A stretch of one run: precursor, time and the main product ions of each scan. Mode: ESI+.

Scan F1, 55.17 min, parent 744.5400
strong (>30%): 603.7136
medium (5-30%): 602.7714 184.1195 601.7415

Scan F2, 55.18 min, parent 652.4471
strong (>30%): 495.2655 439.2034
medium (5-30%): 551.3283 383.1405

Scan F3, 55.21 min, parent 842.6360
strong (>30%): 657.8546
medium (5-30%): 784.8221 184.1481 824.8895 656.9249
weak (<5%): 655.9105 658.6210

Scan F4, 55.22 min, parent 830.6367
strong (>30%): 645.7418 184.0981 771.7363
medium (5-30%): 772.7839 812.8558 575.7828 644.8095 643.7773 743.6791 770.9746 647.8198 631.7615 798.9999 755.2010

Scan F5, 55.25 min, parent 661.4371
strong (>30%): 203.2585 605.5521
medium (5-30%): 643.8028 364.3904
weak (<5%): 365.3966

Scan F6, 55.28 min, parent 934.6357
strong (>30%): 577.8002 917.0430 877.0020
medium (5-30%): 902.8032 748.8994 917.9088 916.0375 694.7118 900.0840 844.9810 603.6047 356.4332 874.3486 891.5629

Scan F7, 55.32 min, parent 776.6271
strong (>30%): 184.0732
medium (5-30%): 185.0769 186.0777 187.0812

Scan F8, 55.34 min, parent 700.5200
strong (>30%): 365.3987 364.4090 366.3930 682.7382
medium (5-30%): 336.4016 681.7422 335.3664 391.3937 337.3897 390.4279 392.3990

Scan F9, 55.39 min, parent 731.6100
strong (>30%): 184.0669
medium (5-30%): 713.7896

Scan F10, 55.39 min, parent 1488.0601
strong (>30%): 698.7484 772.8866 716.8496 605.7966
medium (5-30%): 1013.0905 746.8726 769.9424 604.7311 743.0309 786.9886 730.9176 603.8147 602.8470 784.8419

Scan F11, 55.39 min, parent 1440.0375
strong (>30%): 184.0730
medium (5-30%): 185.0761 1162.8051 1297.6971 1298.8350 601.5298 1247.0247
weak (<5%): 760.3356 669.7258 493.2879 475.5057 938.0776 254.0277 772.3400

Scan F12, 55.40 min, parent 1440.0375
strong (>30%): 601.7032 742.7805 698.6406
medium (5-30%): 965.0077 719.9373 364.4319 720.9379 721.7482 742.0479
weak (<5%): 718.8485

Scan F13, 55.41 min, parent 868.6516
strong (>30%): 810.8718 683.8109 184.1545 851.0031 808.8538
medium (5-30%): 851.9193 682.7789 809.8408 615.7374 836.9233 757.0881 584.4557 792.7731 771.7920

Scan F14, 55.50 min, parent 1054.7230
strong (>30%): 568.7540 892.8291
medium (5-30%): 550.7762 730.8430

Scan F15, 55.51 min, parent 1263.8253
strong (>30%): 489.3746 1246.1379 973.0522 972.2943 1166.2847 740.7108 1164.7457 721.7916 1232.1150
medium (5-30%): 265.9336 778.8196 1096.9958 953.8247 1152.0657

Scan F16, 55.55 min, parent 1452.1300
strong (>30%): 718.8217 734.8000
medium (5-30%): 748.8537 732.8250 717.8850 917.8644 735.8047 716.7892 719.8829
weak (<5%): 1393.5637 733.9763

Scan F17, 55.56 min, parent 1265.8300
strong (>30%): 718.4714 975.2103 1230.9156 1247.4650 663.7232 1222.6948 976.3940 1220.2307 1249.0955 1154.5068 774.6587 1084.1569 927.9830 1248.0876

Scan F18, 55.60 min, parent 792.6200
strong (>30%): 184.0731 264.2684
medium (5-30%): 607.5539 252.2679
weak (<5%): 282.2808

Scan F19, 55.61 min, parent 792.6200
strong (>30%): 607.7324
medium (5-30%): 606.7602 605.7545 612.8418 651.7379

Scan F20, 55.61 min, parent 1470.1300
strong (>30%): 735.7939 734.8423
medium (5-30%): 736.7430 749.7927 748.8004 918.8899
weak (<5%): 917.8483 1410.4030

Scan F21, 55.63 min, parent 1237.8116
strong (>30%): 829.8923 940.6902 1052.6991 996.7317 939.8129 773.8035 1082.8354 1163.9253 1220.2863 788.7363 1161.0758 1069.9131 1118.3525 912.0582

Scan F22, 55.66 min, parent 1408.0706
strong (>30%): 734.8390
medium (5-30%): 810.8668 1279.1180 1378.0634 939.0248 735.7028 1119.7443 533.5407
weak (<5%): 1372.5210 1343.1165 1060.2545 1212.6791 1082.3798

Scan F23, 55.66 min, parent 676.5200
strong (>30%): 312.2609 311.2574 313.2639
medium (5-30%): 365.2628 364.2608 267.2874 266.2850 366.2670 121.1008
weak (<5%): 268.2918 135.1166 184.0736 136.1197

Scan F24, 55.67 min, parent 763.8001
strong (>30%): 184.0731
medium (5-30%): 185.0767 164.0082 383.4041 120.9660 146.9816 601.5183 382.4047 623.4995 186.0769 124.9997

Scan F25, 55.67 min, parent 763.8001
strong (>30%): 623.7280 705.7130 721.6981
medium (5-30%): 579.7181 184.1888 746.9163 641.7001

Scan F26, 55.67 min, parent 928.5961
strong (>30%): 264.2686 184.0733 281.2469 309.2784
medium (5-30%): 383.4005 252.2691 117.1385 282.2780 368.1219 276.7639 599.1432 309.3557 480.4310 100.8539

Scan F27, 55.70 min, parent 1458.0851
strong (>30%): 734.7893
medium (5-30%): 720.8854 721.7919 742.8966 716.5345 737.8431 737.0825 740.7847 735.9825 722.8047 601.8561 575.8430 720.1329 841.9368

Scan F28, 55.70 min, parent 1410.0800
strong (>30%): 858.7581 860.0188 734.8495 736.8892 693.0444 735.8791 718.9630
medium (5-30%): 1265.6323 935.8358 707.2126 1174.5886 939.2458 1232.6605 778.2056

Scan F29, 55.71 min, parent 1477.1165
strong (>30%): 744.8023 734.7767
medium (5-30%): 735.7750 743.8104 742.8052 748.7932 758.8220 917.8231 1419.5322
weak (<5%): 736.7964 718.8811 749.9306

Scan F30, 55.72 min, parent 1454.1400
strong (>30%): 719.8358 718.8079 735.8165 734.8435
medium (5-30%): 720.8893 736.8013 733.8976 748.8949 749.8381 918.9460 732.8655 1394.5057 917.9650

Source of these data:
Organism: Homo sapiens
Acquired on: LTQ Orbitrap Velos
Preparation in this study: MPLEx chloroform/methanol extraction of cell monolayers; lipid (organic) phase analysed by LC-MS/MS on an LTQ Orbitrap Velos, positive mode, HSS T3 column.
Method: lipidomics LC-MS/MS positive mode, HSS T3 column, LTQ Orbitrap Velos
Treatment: mock infection
Material: primary human airway epithelial cells
Time: 48 h
Project: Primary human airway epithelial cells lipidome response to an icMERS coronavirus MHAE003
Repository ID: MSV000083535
